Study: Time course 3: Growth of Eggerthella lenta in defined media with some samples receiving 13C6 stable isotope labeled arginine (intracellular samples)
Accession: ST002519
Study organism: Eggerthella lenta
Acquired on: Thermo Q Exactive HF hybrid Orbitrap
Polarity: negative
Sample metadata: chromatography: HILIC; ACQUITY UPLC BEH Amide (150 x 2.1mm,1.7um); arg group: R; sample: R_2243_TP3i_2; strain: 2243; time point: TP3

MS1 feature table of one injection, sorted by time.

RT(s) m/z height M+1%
62 61.997 1.6e5 -
62 321.872 1.4e5 -
62 215.869 1.2e5 -
62 230.967 1.2e5 -
62 175.929 1.1e5 -
62 191.928 9.6e4 -
62 217.866 9.3e4 -
62 61.980 9.1e4 -
62 353.850 8.7e4 -
62 202.929 8.4e4 -
62 172.958 8.2e4 -
62 100.937 8.0e4 -
62 114.056 7.6e4 -
62 87.925 7.6e4 -
62 205.840 7.6e4 -
62 205.923 7.1e4 -
62 365.074 7.1e4 -
62 249.922 6.7e4 -
62 365.850 5.7e4 -
62 61.979 5.6e4 -
62 108.936 5.4e4 -
62 335.862 5.3e4 -
62 320.865 5.3e4 -
62 157.931 5.2e4 -
62 194.906 5.1e4 -
62 274.859 4.1e4 -
62 218.964 4.0e4 -
62 148.044 3.8e4 -
62 63.993 3.2e4 -
62 117.075 3.2e4 -
62 84.009 3.0e4 -
62 368.858 2.9e4 -
62 142.944 2.5e4 -
62 86.025 1.8e4 -
63 233.930 1.8e5 -
63 349.868 1.7e5 -
63 390.871 1.3e5 25
63 198.033 1.2e5 -
63 249.150 1.1e5 -
63 348.859 1.1e5 -
63 225.897 1.0e5 -
63 188.941 9.9e4 -
63 147.939 9.7e4 -
63 307.856 9.2e4 -
63 242.028 8.3e4 -
63 341.270 7.6e4 -
63 239.093 7.6e4 -
63 186.934 7.3e4 -
63 334.864 7.1e4 -
63 439.110 7.0e4 -
63 204.932 6.7e4 -
63 366.858 6.3e4 -
63 212.979 5.6e4 -
63 174.956 5.4e4 -
63 123.902 5.2e4 -
63 297.244 5.1e4 -
63 360.881 5.0e4 -
63 227.894 4.7e4 -
63 185.948 4.6e4 -
63 152.035 4.4e4 -
63 101.024 4.3e4 -
63 493.819 3.6e4 -
63 173.104 3.6e4 -
63 180.919 3.1e4 -
63 351.868 2.7e4 -
63 275.880 2.7e4 -
63 347.872 2.6e4 -
63 272.039 2.4e4 -
63 344.865 2.4e4 -
63 110.934 2.1e4 -
63 227.166 1.9e4 -
63 321.211 1.5e5 -
63 168.989 1.0e5 -
63 313.239 7.1e4 -
63 197.890 6.6e4 -
63 199.134 5.6e4 -
63 91.020 5.4e4 -
63 480.113 4.0e4 -
63 285.244 3.2e4 -
63 221.903 2.6e4 -
63 165.023 2.4e4 -
63 431.313 2.4e4 -
63 230.767 1.9e4 -
64 282.098 6.6e4 -
64 241.108 5.5e4 -
64 241.145 3.9e4 -
64 255.161 2.3e4 -
64 127.040 8.1e4 -
64 146.966 5.9e4 -
64 180.900 5.1e4 -
64 185.082 4.5e4 -
64 350.126 2.5e4 -
65 168.887 1.0e5 -
65 372.167 1.0e5 -
65 193.087 9.0e4 -
65 212.066 4.6e4 -
65 185.866 3.8e4 -
65 212.063 3.8e4 -
65 223.098 3.4e4 -
65 219.846 3.3e4 -
65 170.884 3.0e4 -
65 282.841 2.1e4 -
65 267.848 2.0e4 -
65 263.890 1.8e4 -
65 185.118 1.4e4 -
66 407.169 7.9e4 -
66 212.019 6.3e4 -
66 285.207 3.0e4 -
66 99.045 2.6e4 -
67 453.259 1.7e5 -
67 745.549 1.4e5 -
67 452.082 1.2e5 -
67 96.960 9.5e4 -
67 115.040 7.8e4 -
67 423.164 7.6e4 -
67 299.026 7.4e4 -
67 141.031 4.7e4 -
67 93.008 4.7e4 -
67 136.040 3.4e4 -
67 156.013 1.7e5 -
67 411.078 1.7e5 -
67 98.025 1.7e5 -
67 210.867 1.6e5 -
67 102.020 1.6e5 -
67 210.059 1.5e5 -
67 66.289 1.5e5 -
67 288.884 1.5e5 -
67 96.970 1.4e5 -
67 186.904 1.1e5 -
67 237.886 9.9e4 -
67 288.900 8.6e4 -
67 297.925 8.2e4 -
67 100.961 7.5e4 -
67 220.814 7.2e4 -
67 123.009 6.7e4 -
67 281.143 6.5e4 -
67 102.933 6.0e4 -
67 66.010 5.2e4 -
67 212.864 4.9e4 -
67 103.040 4.7e4 -
67 183.848 4.6e4 -
67 255.929 4.3e4 -
67 212.134 4.2e4 -
67 133.067 3.8e4 -
67 159.086 3.6e4 -
67 131.071 3.4e4 -
67 203.104 3.0e4 -
67 122.025 2.8e4 -
67 155.046 2.8e4 -
67 213.073 2.7e4 -
67 110.025 2.7e4 -
67 165.056 2.5e4 -
68 212.911 1.2e5 -
68 228.161 1.1e5 -
68 401.886 1.1e5 -
68 395.893 1.0e5 -
68 411.854 9.1e4 -
68 225.017 7.6e4 -
68 275.824 7.5e4 -
68 293.005 6.8e4 -
68 353.840 6.8e4 -
68 228.070 4.7e4 -
68 129.019 4.4e4 -
68 233.155 3.8e4 -
68 96.009 3.7e4 -
68 73.030 3.5e4 -
68 118.051 1.4e5 -
68 393.894 1.3e5 -
68 75.009 7.3e4 -
68 104.035 4.9e4 -
68 99.009 4.7e4 -
68 88.004 3.6e4 -
68 214.082 3.5e4 -
68 114.020 3.4e4 -
68 85.004 2.4e4 -
68 78.986 2.4e4 -
69 197.808 1.7e5 -
69 333.839 1.6e5 -
69 255.822 1.5e5 -
69 130.944 1.4e5 -
69 87.009 1.3e5 -
69 335.836 1.2e5 -
69 192.067 1.1e5 -
69 195.811 1.0e5 -
69 112.648 8.1e4 -
69 273.827 8.0e4 -
69 222.830 7.0e4 -
69 347.890 6.2e4 -
69 199.805 6.1e4 -
69 231.885 6.1e4 -
69 224.827 4.8e4 -
69 184.007 4.0e4 -
69 342.897 3.1e4 -
69 119.035 2.9e4 -
69 364.874 2.8e4 -
69 104.929 2.6e4 -
69 171.078 2.1e4 -
70 257.819 1.6e5 -
70 238.858 1.4e5 -
70 318.871 1.1e5 -
